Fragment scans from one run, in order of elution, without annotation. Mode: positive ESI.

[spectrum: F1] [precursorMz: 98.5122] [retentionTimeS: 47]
质荷比  相对强度
98.5099  100
87.0074  52

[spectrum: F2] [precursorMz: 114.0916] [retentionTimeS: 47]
质荷比  相对强度
114.0909  100
80.3048  15

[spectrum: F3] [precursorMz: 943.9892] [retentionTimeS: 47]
质荷比  相对强度
943.9964  100
649.3940  28
884.8410  24
801.6295  22
770.2321  22
763.8015  20
665.5215  19
905.6829  19
799.8013  17
699.8314  16
337.1071  14
571.8091  14
550.6875  13
885.1603  13
570.9822  11
756.5884  11
704.0501  10
865.9373  8
864.9840  6
865.1829  5
502.7711  5
661.4251  5

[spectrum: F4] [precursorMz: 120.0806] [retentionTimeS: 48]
质荷比  相对强度
120.0843  100
105.0156  51
84.9585  48
103.0529  31
102.9704  29

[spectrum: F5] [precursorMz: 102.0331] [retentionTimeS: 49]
质荷比  相对强度
99.5335  100
79.0167  62
90.5238  58
97.0326  56

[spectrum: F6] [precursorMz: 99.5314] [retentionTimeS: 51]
质荷比  相对强度
97.5228  100

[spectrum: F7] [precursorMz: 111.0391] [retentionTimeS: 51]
质荷比  相对强度
99.0146  100
106.0285  34
87.0045  32
88.0247  28
99.0403  8

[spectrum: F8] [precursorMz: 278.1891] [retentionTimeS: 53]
质荷比  相对强度
278.1871  100
245.0997  46
91.0532  38
191.1513  35
237.1082  32
132.9879  30
244.1638  30
251.0109  30
183.1023  28
238.0704  28
97.0639  27
217.1331  26
233.1394  26
147.0818  25
149.0218  23
257.9239  21
229.9179  4

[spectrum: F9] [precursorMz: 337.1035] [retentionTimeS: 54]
质荷比  相对强度
337.1028  100
99.0878  72
321.0742  37
320.9531  36
267.9778  29
312.0235  26
319.2814  11

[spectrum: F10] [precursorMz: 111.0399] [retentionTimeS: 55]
质荷比  相对强度
97.0287  100
77.9967  80
87.0074  80
99.0135  73
88.1105  65
88.0247  64

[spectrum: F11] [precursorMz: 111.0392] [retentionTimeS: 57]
质荷比  相对强度
77.9985  100
87.0018  81
99.0107  81
96.0092  69
108.9676  64
79.0201  38
99.8789  15
91.1139  10

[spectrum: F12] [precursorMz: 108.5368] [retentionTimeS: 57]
质荷比  相对强度
96.0092  100
87.0033  91

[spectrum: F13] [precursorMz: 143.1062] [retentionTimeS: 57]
质荷比  相对强度
143.1085  100
125.0950  48
84.9576  44
107.0832  39
99.9863  38
83.0191  36
125.0206  34
133.9962  31

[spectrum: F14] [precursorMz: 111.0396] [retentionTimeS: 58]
质荷比  相对强度
97.0306  100
100.0379  95
88.0224  87
111.0418  84
99.0095  70
99.9007  62
96.0103  59
74.9768  52
90.8749  20

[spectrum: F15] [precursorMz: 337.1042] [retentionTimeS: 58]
质荷比  相对强度
337.1042  100
157.0854  61
307.0499  52
314.8319  50
129.0513  49
189.0707  45
141.1303  37
292.1688  37
157.0480  35
201.9414  35
207.1271  35
311.1882  32
322.0438  30
136.0706  29
335.0257  29
155.0712  27
202.1929  26
267.2200  26
265.1961  11
312.8667  5

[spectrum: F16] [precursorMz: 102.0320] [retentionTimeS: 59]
质荷比  相对强度
88.0234  100
79.0147  32
80.0217  24

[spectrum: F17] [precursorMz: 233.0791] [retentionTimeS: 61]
质荷比  相对强度
195.9968  100
198.0450  100
210.9556  90
209.0629  78
217.1066  73
161.0947  63
153.0946  62
195.9189  47

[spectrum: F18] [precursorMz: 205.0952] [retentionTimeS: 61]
质荷比  相对强度
146.0583  100
188.0700  82
181.9768  81
141.0949  60
133.8397  48
162.9190  42
139.9778  41
187.1268  41
137.0602  37
187.0914  35
131.9741  31
189.0713  28
146.9588  19
151.8280  15

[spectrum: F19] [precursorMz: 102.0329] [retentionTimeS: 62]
质荷比  相对强度
88.0234  100
97.0313  83
79.0170  68
79.0713  14

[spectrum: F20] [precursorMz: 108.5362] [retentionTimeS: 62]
质荷比  相对强度
98.5129  100
96.0101  58
87.0028  47
97.5120  24
89.5024  22
97.7742  10

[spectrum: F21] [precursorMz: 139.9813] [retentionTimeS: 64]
质荷比  相对强度
121.0408  100
139.9817  86
84.9612  62
102.9701  58
123.0788  56
93.0463  53
99.0799  51
116.9766  51
98.9829  47
90.8692  11

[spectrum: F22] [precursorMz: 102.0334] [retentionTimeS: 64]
质荷比  相对强度
79.0166  100
97.0304  75
88.0219  60
84.9521  20

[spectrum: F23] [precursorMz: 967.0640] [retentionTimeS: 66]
质荷比  相对强度
922.0046  100
158.9646  34
813.0153  32
872.7233  27
217.0391  27
542.8956  23
612.7757  22
701.9669  22
670.9986  20
855.0311  20
854.6475  19
502.0039  17
918.0536  16
885.0110  15
457.9403  14
926.8385  13
769.6902  13
923.0091  12
677.9684  12
832.1265  11
924.5462  11
664.1621  10
927.1533  8
922.1420  8
800.8516  7
889.3690  7
929.6307  4

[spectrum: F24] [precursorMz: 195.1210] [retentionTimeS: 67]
质荷比  相对强度
178.0772  100
195.1214  85
152.0412  80
171.0672  75
137.0602  73
179.1054  68
173.0359  58
171.0308  53
176.9304  52
172.9940  30

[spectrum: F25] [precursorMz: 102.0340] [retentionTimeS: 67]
质荷比  相对强度
88.0248  100
97.0267  79
84.9594  45

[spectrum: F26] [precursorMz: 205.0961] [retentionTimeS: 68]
质荷比  相对强度
188.0720  100
146.0623  41
186.9546  26
187.0965  21
105.9343  21
103.0730  20
114.9707  20
205.0983  19
171.0647  18
189.0710  17
128.9510  16
137.0930  16
181.9475  15
189.0436  14
169.0892  12
190.1988  10
180.9673  10
159.0926  9
171.1063  6
163.9357  6

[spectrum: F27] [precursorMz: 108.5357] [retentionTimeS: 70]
质荷比  相对强度
98.5130  100
97.5110  47
88.5084  43
87.0037  39
104.4053  3

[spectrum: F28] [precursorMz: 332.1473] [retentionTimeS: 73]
质荷比  相对强度
149.0601  100
134.0468  43
91.0494  35
106.0346  32
150.0622  32
235.1348  30
253.8883  16
149.0290  10
150.0330  9
149.1941  8

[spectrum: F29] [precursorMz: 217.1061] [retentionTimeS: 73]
质荷比  相对强度
217.1064  100
173.0804  36
199.0928  34
144.0812  31
212.9585  31
133.9249  30
144.9630  30
183.0995  21
183.0215  20
191.1595  20
97.0992  11
206.1699  9

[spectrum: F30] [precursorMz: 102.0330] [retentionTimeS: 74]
质荷比  相对强度
88.0243  100
79.0201  49
97.0248  29

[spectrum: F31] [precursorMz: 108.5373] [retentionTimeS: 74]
质荷比  相对强度
98.5103  100
97.5149  37
105.0155  27
87.0018  12

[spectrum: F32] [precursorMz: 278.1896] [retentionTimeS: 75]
质荷比  相对强度
278.1876  100
243.1211  25
205.0980  23
159.0048  20
218.1125  19
214.0332  18
177.1050  17
204.0886  16
218.9354  10
192.0841  10

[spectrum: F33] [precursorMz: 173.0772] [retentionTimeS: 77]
质荷比  相对强度
173.0804  100
152.0168  58
114.0912  56
154.9648  52
109.1004  51
96.0930  48
155.1084  48
137.0580  43
157.0157  38
117.9656  38

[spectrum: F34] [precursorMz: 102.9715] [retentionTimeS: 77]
质荷比  相对强度
79.0201  100
97.0287  82

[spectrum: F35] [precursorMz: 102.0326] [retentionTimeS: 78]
质荷比  相对强度
97.0287  100
79.0166  48
86.0440  38

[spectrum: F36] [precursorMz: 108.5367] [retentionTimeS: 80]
质荷比  相对强度
98.5129  100
97.5169  32

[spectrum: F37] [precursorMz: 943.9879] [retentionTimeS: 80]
质荷比  相对强度
943.9868  100
654.9322  13
532.9831  11
765.7635  9
815.0295  9
937.7104  9
816.3865  8
225.1083  7
900.1149  7
758.9464  7
741.7390  7
761.0947  6
897.2246  6
926.8091  4
790.0369  3

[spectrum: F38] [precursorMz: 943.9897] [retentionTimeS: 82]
质荷比  相对强度
943.9893  100
249.0619  10
775.0386  9
573.7829  9
746.6194  9
841.0682  8
705.0203  8
125.0361  8
396.8466  8
835.9449  8
367.9067  7
934.1098  7
865.9539  7
807.8093  6
766.9575  6
737.1924  6
840.9356  6
736.6635  5
754.6531  5
841.3334  5
522.6521  5
837.9003  5
426.9107  4
540.9939  3
893.7977  3
738.0347  3

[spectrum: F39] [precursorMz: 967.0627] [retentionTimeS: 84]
质荷比  相对强度
922.0113  100
473.5779  34
922.9886  33
228.9150  32
545.9571  30
221.0818  27
829.9317  27
876.2447  26
620.4023  25
903.0510  25
923.0566  24
125.0338  23
454.9419  22
922.0998  21
236.9978  21
896.4083  21
961.9835  20
285.0161  18
564.7045  18
943.9903  18
408.1610  18
231.2248  17
823.0850  17
573.7778  16
678.9627  16
865.3218  14
923.0359  13
670.1183  10

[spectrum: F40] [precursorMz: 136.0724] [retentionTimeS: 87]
质荷比  相对强度
136.0721  100
117.9632  30

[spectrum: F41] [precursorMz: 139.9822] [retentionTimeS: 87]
质荷比  相对强度
139.9808  100
84.9606  79
102.9712  58
120.9814  54
95.0530  36
98.9531  35
131.9489  30
116.9657  27
121.0338  10

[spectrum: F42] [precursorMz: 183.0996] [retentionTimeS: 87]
质荷比  相对强度
183.0984  100
159.9704  94
165.0917  41
141.9621  38
113.9633  29
131.9752  29
114.9443  27
129.0060  26
160.9836  24
93.0672  22
156.1376  21
177.9911  21
142.9641  20
157.9791  20
99.0422  19
158.9796  19
126.0338  18
130.9620  17
125.0604  16
155.0736  16
98.9650  15
143.9546  15
140.9602  13
116.9507  12
90.9468  8
88.0208  5
160.9634  5

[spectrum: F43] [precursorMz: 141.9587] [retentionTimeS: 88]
质荷比  相对强度
125.0956  100
113.9708  63
107.0934  57
123.0808  56
106.9453  43
84.0547  40
97.1206  33

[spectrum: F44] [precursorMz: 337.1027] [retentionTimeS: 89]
质荷比  相对强度
337.1038  100
90.0618  57
200.9905  55
212.2163  55
191.0000  54
100.1095  50
114.0919  50
193.0909  39
317.1925  34
195.0656  34
225.1111  34
318.9510  34
287.9434  25
305.8701  25
255.8845  15
256.0785  13
264.0093  5

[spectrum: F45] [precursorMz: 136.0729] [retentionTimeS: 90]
质荷比  相对强度
136.0744  100
135.0920  50

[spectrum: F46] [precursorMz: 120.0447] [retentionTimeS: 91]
质荷比  相对强度
84.9593  100
103.6226  23

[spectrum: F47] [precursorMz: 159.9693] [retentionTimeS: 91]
质荷比  相对强度
159.9668  100
118.0497  67
113.9687  63
120.0125  63
139.0526  54
97.1049  50
141.0570  46
141.0924  40
141.9580  39
127.0334  29

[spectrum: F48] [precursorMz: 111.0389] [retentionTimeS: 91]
质荷比  相对强度
88.0059  100
95.0841  79
88.0264  72
99.0145  67
99.8887  67
87.0592  57

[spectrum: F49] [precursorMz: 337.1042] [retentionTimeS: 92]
质荷比  相对强度
337.1079  100
225.1112  37
194.9779  29
283.9600  28
296.2607  27
277.1011  24
319.2849  20
320.2768  18
320.1487  18
306.3258  4

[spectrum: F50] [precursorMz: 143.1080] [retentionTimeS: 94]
质荷比  相对强度
143.1083  100
125.0967  41
124.0865  40
107.0894  39
125.1251  38
83.0898  36
111.0380  35
85.0597  33
100.0300  31
120.9816  29
126.1032  23
84.9631  11

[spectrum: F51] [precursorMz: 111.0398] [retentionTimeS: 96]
质荷比  相对强度
87.0037  100
99.0140  83
97.0286  64
88.0219  62
96.0110  62
86.9702  61
82.0204  59
79.0165  55
74.9716  48
81.9376  40
104.8709  29
102.1024  26

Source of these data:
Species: Homo sapiens
Acquired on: maXis
Material: skin swab
Method: C18 reverse phase, ESI positive, maXis
Extract: ethanol-water (1:1)
Clinical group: healthy
Data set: Metabolites of psoriasis vs healthy skin Pilot study
